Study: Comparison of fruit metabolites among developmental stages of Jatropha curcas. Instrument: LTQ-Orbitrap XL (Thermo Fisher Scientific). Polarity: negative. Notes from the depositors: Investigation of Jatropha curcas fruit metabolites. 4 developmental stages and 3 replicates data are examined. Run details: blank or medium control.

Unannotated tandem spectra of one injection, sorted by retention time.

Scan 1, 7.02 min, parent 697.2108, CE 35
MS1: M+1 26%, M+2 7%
strong (>30%): 207.118 304.113 347.809
medium (5-30%): 592.960 619.056 653.206
weak (<5%): 538.135 540.657 541.283 574.820 673.116

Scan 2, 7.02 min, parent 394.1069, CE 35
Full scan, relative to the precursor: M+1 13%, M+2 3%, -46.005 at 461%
strong (>30%): 321.959 347.951 349.654 360.230
medium (5-30%): 247.246 247.885 304.201

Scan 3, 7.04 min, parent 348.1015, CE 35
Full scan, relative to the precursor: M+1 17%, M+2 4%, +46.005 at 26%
strong (>30%): 207.081 304.083

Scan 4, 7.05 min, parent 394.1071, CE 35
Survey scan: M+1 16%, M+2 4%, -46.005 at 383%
strong (>30%): 347.782 348.571
medium (5-30%): 207.344 349.639 376.876

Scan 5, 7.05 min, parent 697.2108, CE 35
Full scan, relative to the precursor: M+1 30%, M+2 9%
strong (>30%): 207.063 347.890
medium (5-30%): 303.988 346.828 518.733 537.516 592.703 593.309 638.935 654.839 678.591
weak (<5%): 257.136 515.135 540.691 619.093 649.549 652.820

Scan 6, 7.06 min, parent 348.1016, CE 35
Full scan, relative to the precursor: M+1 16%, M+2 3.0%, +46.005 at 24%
strong (>30%): 207.034 304.063

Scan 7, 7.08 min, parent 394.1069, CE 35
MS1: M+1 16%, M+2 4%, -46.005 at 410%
strong (>30%): 207.170 347.846 349.934
medium (5-30%): 249.732 304.168 336.263 337.158

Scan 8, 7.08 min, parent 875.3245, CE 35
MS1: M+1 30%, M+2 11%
strong (>30%): 668.284 709.950 727.862 828.623
medium (5-30%): 654.973 728.964
weak (<5%): 708.643

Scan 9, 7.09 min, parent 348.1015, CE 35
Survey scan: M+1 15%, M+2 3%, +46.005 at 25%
strong (>30%): 207.064 304.023

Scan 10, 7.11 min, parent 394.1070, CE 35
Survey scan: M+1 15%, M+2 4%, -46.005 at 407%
strong (>30%): 321.946 347.861 349.808
medium (5-30%): 207.093 274.259 297.754 315.931 329.820 331.816 350.932

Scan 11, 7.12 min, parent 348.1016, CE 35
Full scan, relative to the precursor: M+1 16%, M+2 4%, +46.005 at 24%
strong (>30%): 207.056 304.041

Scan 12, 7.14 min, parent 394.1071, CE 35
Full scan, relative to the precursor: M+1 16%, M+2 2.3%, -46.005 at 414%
strong (>30%): 297.021 305.744 321.982 331.978 356.901 375.157 375.870
